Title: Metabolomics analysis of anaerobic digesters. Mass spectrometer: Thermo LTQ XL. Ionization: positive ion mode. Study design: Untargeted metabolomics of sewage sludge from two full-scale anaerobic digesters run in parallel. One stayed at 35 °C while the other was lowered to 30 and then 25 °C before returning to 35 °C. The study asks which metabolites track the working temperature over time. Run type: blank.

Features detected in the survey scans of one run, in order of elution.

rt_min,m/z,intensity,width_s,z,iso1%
0.84,118.086,7.2e4,11,-,-
0.84,165.109,6.2e4,5,-,-
0.84,246.206,4.8e4,9,1,14
0.84,181.028,3.4e4,7,-,-
0.84,200.023,1.8e4,8,-,-
0.84,192.141,1.6e4,6,-,-
0.84,170.128,1.3e4,8,-,-
0.84,372.347,1.1e4,9,-,-
0.84,344.166,9.8e3,8,-,-
0.84,435.251,7.8e3,11,-,-
0.84,79.029,6.7e3,24,-,-
0.84,300.201,6.0e3,8,-,-
0.86,123.091,2.6e5,5,1,3
0.86,74.096,6.4e4,44,-,-
0.86,140.001,5.6e4,5,-,-
0.86,176.139,5.0e4,7,-,-
0.86,290.269,4.2e4,5,-,-
0.86,124.086,3.2e4,9,-,-
0.86,130.158,2.8e4,5,-,-
0.86,117.113,2.3e4,5,-,-
0.86,153.090,1.6e4,10,-,-
0.86,158.153,6.4e3,11,-,-
0.86,275.110,5.3e3,4,-,-
0.87,178.125,7.2e3,7,-,-
0.87,479.277,6.5e3,45,-,-
0.87,104.107,6.0e3,6,-,-
0.89,242.284,2.4e5,7,1,11
0.89,101.071,1.3e5,10,-,-
0.89,274.274,3.7e4,14,1,26
0.89,316.321,8.1e3,14,-,-
0.89,56.049,6.4e3,32,-,-
0.89,274.237,5.7e3,10,-,-
0.89,95.024,5.1e3,16,-,-
0.89,288.253,5.1e3,13,-,-
0.90,358.368,3.8e4,10,-,-
0.90,302.305,2.6e4,15,1,27
0.90,359.371,1.6e4,6,-,-
0.90,411.321,6.9e3,10,-,-
0.90,277.104,6.7e3,6,-,-
0.90,166.114,6.6e3,5,-,-
0.90,239.148,5.1e3,9,-,-
0.92,356.352,2.8e4,10,1,30
0.92,328.321,2.0e4,18,1,24
0.92,419.277,8.3e3,11,-,-
0.92,81.044,6.7e3,30,-,-
0.92,155.154,5.3e3,5,-,-
0.92,153.063,5.1e3,7,-,-
0.93,330.336,4.4e4,12,1,21
0.93,354.336,5.7e3,6,-,-
0.98,112.895,1.7e5,6,-,-
0.98,139.914,5.4e4,6,-,-
0.98,136.940,2.8e4,11,-,-
0.98,123.940,1.2e4,12,-,-
0.98,98.918,1.0e4,8,-,-
0.98,67.029,6.7e3,18,-,-
1.00,96.921,3.9e4,7,-,-
1.00,382.028,1.7e4,12,-,-
1.00,384.025,9.5e3,6,-,-
1.00,399.358,5.1e3,8,-,-
1.01,88.075,2.5e5,6,-,-
1.01,104.992,1.2e5,6,-,-
1.01,308.095,7.3e4,13,1,6
1.01,168.933,2.1e4,8,-,-
1.01,399.999,1.6e4,10,-,-
1.01,114.893,1.1e4,14,-,-
1.01,131.081,1.0e4,12,-,-
1.01,80.948,8.7e3,5,-,-
1.01,202.969,6.7e3,12,-,-
1.01,213.847,6.1e3,12,-,-
1.01,186.995,6.0e3,9,-,-
1.01,425.020,5.9e3,7,-,-
1.01,264.952,5.1e3,12,-,-
1.01,95.060,5.0e3,19,-,-
1.03,120.966,4.3e4,11,-,-
1.03,152.959,3.4e4,7,-,-
1.03,398.002,2.4e4,19,-,-
1.03,166.974,1.9e4,10,-,-
1.03,609.175,1.4e4,19,-,-
1.03,391.224,1.0e4,6,-,-
1.03,81.520,9.8e3,11,-,-
1.03,186.828,6.4e3,6,-,-
1.03,69.044,6.4e3,19,-,-
1.03,194.589,5.2e3,32,-,-
1.04,60.044,1.9e5,6,-,-
1.04,114.892,1.9e4,12,-,-
1.06,553.208,7.9e3,9,-,-
1.06,286.125,6.0e3,11,-,-
1.09,81.987,6.2e4,44,-,-
1.09,326.068,1.6e4,24,-,-
1.09,64.014,6.3e3,13,-,-
1.10,189.052,3.6e4,21,-,-
1.10,80.993,1.5e4,11,-,-
1.10,289.113,6.8e3,20,-,-
1.10,122.096,6.4e3,25,-,-
1.12,151.096,9.2e4,9,-,-
1.12,217.104,2.3e4,35,-,-
1.12,571.219,9.0e3,13,-,-
1.12,206.024,5.6e3,32,-,-
1.13,268.098,1.6e4,17,-,-
1.13,288.117,1.2e4,32,-,-
